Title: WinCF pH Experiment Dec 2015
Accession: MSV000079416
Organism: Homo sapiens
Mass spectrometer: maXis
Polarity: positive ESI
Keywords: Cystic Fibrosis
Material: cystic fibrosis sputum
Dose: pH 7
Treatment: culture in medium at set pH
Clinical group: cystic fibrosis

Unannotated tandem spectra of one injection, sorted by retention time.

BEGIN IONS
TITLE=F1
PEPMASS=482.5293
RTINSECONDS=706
151.116 16
152.122 14
184.891 15
195.141 14
231.251 16
242.283 15
254.283 38
277.092 14
282.315 15
283.328 16
287.196 15
287.243 16
287.317 15
300.206 16
305.252 14
464.511 15
480.553 46
482.528 100
END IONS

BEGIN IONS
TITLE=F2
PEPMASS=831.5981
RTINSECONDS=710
112.120 12
184.073 19
226.859 10
235.914 11
242.928 13
267.082 14
279.092 10
325.145 13
345.262 10
360.120 10
366.158 12
381.221 11
494.569 12
516.494 10
589.424 13
829.647 14
829.746 16
831.595 100
END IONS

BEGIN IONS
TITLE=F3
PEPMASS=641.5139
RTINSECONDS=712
111.120 12
115.079 12
130.082 10
151.084 10
193.106 10
220.217 10
233.127 14
264.267 46
277.215 11
281.111 11
291.125 11
311.296 11
337.074 11
387.340 12
574.523 18
585.490 11
639.557 10
641.515 100
END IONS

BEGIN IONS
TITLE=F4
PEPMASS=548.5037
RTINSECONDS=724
107.050 68
108.054 24
149.059 100
150.061 26
151.070 16
163.111 23
167.067 51
199.964 14
219.171 28
270.323 25
275.038 12
284.294 13
487.444 16
488.460 13
516.511 13
532.534 18
544.554 15
546.517 18
END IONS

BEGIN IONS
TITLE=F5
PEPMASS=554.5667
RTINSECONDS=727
162.059 12
252.268 12
264.270 32
268.298 20
278.283 12
282.312 20
291.141 12
295.143 13
297.292 12
298.256 14
299.260 14
317.136 13
534.561 21
535.557 21
551.598 25
551.638 16
552.602 48
554.564 100
END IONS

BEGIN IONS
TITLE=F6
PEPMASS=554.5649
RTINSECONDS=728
98.990 15
115.077 14
142.950 12
166.165 13
187.150 14
252.270 14
254.284 16
264.268 27
265.287 15
282.272 17
282.313 23
415.271 14
497.473 21
534.553 26
535.562 17
551.604 27
552.609 20
554.566 100
END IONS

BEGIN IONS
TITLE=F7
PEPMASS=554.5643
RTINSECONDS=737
92.057 8
110.070 8
173.022 7
175.020 10
197.082 7
264.263 14
277.199 7
280.189 9
284.295 11
296.339 8
360.218 9
487.230 7
495.572 8
497.317 7
536.561 7
552.608 20
552.956 12
554.567 100
END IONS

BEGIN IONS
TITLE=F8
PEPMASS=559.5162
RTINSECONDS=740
168.110 14
221.076 14
279.117 17
281.295 27
282.275 47
291.189 15
299.307 14
302.114 13
308.293 31
397.261 13
501.445 13
515.410 14
540.568 15
557.316 13
557.444 17
557.492 23
557.581 18
559.517 100
END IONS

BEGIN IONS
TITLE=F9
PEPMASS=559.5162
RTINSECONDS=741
147.002 7
190.068 8
234.075 6
243.164 7
281.296 11
282.122 7
282.284 28
299.310 9
307.307 13
308.293 10
325.323 11
387.324 7
446.297 6
501.486 7
541.405 6
556.581 11
557.578 9
559.517 100
END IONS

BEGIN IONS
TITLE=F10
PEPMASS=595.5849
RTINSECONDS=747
130.093 10
187.065 10
250.255 16
262.248 24
270.268 10
281.265 12
282.278 10
283.284 14
284.956 10
299.304 12
311.293 100
312.295 13
317.136 10
492.570 12
558.582 12
592.589 13
593.395 17
593.624 12
END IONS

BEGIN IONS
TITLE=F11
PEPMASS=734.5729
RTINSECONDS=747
114.092 6
183.073 6
184.070 100
185.995 5
186.082 6
194.115 5
198.969 7
223.158 6
258.280 5
289.237 6
341.265 7
411.063 6
481.209 6
730.620 7
731.561 6
732.618 6
732.653 9
734.568 10
END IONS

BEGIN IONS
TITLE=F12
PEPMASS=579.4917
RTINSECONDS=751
149.024 16
222.076 14
228.917 15
282.315 37
283.320 14
284.289 15
311.153 15
350.236 17
374.231 15
425.816 15
461.243 14
516.777 14
521.585 22
523.523 14
532.394 21
576.541 42
577.547 24
579.493 100
END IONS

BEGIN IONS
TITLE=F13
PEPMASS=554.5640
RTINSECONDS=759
147.082 17
148.979 16
162.047 21
173.155 16
178.102 17
218.923 24
223.019 22
268.291 17
270.286 23
282.275 31
282.308 29
284.278 16
298.300 20
330.233 15
354.322 16
540.466 16
552.614 23
554.565 100
END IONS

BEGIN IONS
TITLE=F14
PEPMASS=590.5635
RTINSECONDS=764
165.110 12
262.257 16
264.279 16
305.293 19
306.282 35
307.277 12
307.310 55
308.294 100
309.293 53
310.982 12
322.258 12
323.299 16
325.319 64
587.496 37
587.533 15
587.550 13
588.529 41
590.564 52
END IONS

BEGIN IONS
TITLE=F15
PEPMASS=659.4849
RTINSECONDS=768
291.231 9
301.202 15
335.260 9
373.230 8
404.198 8
407.029 9
439.220 8
540.500 8
591.496 100
592.497 19
593.505 13
599.503 9
600.514 9
601.515 10
602.524 8
613.485 8
657.365 8
657.571 19
END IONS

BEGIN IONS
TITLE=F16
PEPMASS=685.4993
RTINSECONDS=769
162.052 8
177.133 11
178.089 11
242.089 9
301.171 9
313.205 10
317.243 9
357.198 9
376.261 10
405.297 9
471.393 9
547.474 13
617.511 100
618.514 42
619.527 18
625.560 10
627.535 10
683.576 10
END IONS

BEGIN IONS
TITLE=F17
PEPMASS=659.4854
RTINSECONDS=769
165.093 15
212.133 12
232.214 14
295.274 12
591.493 100
592.503 60
592.619 12
593.501 25
598.518 16
599.561 14
601.510 14
601.557 12
602.515 12
609.078 17
656.572 12
657.469 13
657.546 22
657.625 17
END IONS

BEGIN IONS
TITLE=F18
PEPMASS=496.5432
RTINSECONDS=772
107.086 4
206.947 5
209.106 4
240.265 7
268.304 5
282.309 4
285.289 4
301.320 4
382.748 4
407.208 5
459.053 4
464.251 4
478.535 5
494.566 100
496.548 46
END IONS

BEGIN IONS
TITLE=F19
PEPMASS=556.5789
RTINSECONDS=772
105.069 16
188.075 14
254.289 16
282.280 23
283.308 14
317.115 21
335.310 17
366.181 14
420.162 12
481.511 14
500.451 13
513.552 14
514.454 21
553.348 12
553.612 22
554.265 14
554.561 35
556.581 100
END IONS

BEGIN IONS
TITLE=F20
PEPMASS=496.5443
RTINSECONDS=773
97.100 7
119.110 9
124.090 7
183.125 8
226.256 8
240.270 8
241.230 7
254.280 25
256.291 8
258.279 15
268.305 18
272.293 10
286.310 9
349.289 9
478.543 12
493.233 8
494.566 100
496.546 94
END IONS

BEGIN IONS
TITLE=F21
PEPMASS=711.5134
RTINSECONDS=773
111.120 12
142.101 15
148.091 14
164.011 14
167.181 13
241.079 18
251.007 12
315.185 11
339.287 13
361.309 12
362.190 12
369.303 11
525.610 13
591.489 13
643.528 100
644.528 34
645.526 12
664.461 12
END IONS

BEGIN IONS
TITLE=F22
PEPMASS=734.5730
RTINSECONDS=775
94.065 7
111.090 6
144.077 8
181.049 18
184.072 100
185.077 18
239.117 8
241.196 6
253.068 6
263.275 8
271.080 6
369.188 6
523.600 8
617.508 8
713.548 6
718.069 8
732.650 7
734.572 8
END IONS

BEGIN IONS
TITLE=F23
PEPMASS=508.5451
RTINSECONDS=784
95.084 3
109.105 3
148.981 3
155.009 3
206.894 6
224.095 3
256.260 5
264.913 3
265.117 3
284.903 3
286.311 4
287.173 4
322.184 4
448.404 4
505.522 5
506.285 3
506.525 5
508.548 100
END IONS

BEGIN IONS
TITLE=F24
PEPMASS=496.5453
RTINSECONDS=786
133.090 12
178.031 9
178.063 9
194.922 8
244.259 9
254.286 15
268.295 13
273.061 8
278.219 10
283.322 8
286.311 11
302.958 8
363.250 8
367.811 8
478.524 19
494.258 8
494.568 77
496.546 100
END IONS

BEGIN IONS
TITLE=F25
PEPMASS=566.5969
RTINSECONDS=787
132.984 44
150.933 48
177.125 39
206.888 44
216.141 38
226.949 40
264.268 67
270.314 38
284.297 100
294.929 39
308.309 53
311.290 40
421.218 43
425.404 38
508.537 39
548.337 42
564.335 42
564.621 51
END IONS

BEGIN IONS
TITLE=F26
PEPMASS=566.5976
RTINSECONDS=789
102.069 64
121.064 59
146.138 62
171.136 55
179.184 52
221.111 65
226.949 55
254.826 69
284.291 100
285.301 53
293.296 52
297.018 52
308.177 61
328.253 64
334.077 54
371.162 54
402.066 53
425.403 66
END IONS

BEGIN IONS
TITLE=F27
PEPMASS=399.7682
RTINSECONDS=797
125.000 14
163.014 15
181.026 16
184.072 90
229.119 15
256.003 18
264.270 20
295.189 27
313.205 39
321.210 55
322.214 14
331.212 30
333.246 17
337.185 14
339.217 100
340.223 26
357.747 25
370.253 15
END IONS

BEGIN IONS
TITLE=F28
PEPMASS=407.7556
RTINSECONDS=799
107.088 22
109.069 18
184.072 79
239.233 20
240.098 30
264.267 24
295.195 42
296.190 20
313.203 100
314.206 26
331.215 74
332.220 27
335.170 22
337.181 28
353.198 21
354.172 19
355.193 100
356.190 25
END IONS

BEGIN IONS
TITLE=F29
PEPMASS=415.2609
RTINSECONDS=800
184.078 92
240.100 59
256.004 63
264.274 71
295.196 53
311.172 86
313.202 100
321.202 55
327.217 67
331.209 94
332.208 83
335.164 55
339.220 93
345.228 56
347.182 63
371.266 69
372.264 58
380.288 56
END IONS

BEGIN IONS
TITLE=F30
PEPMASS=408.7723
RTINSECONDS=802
184.072 40
250.937 17
264.268 46
295.195 68
296.191 16
313.204 100
321.199 17
331.215 93
331.274 17
332.217 48
333.248 18
337.185 21
338.181 21
342.162 16
355.191 28
356.201 25
362.263 28
371.269 40
END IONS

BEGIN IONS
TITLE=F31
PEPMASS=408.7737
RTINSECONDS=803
184.070 38
232.929 28
264.266 28
295.192 43
308.035 19
313.204 52
314.206 24
316.209 19
331.219 100
332.219 21
333.219 19
335.167 21
337.182 38
349.224 22
355.196 19
369.096 20
371.274 37
394.776 18
END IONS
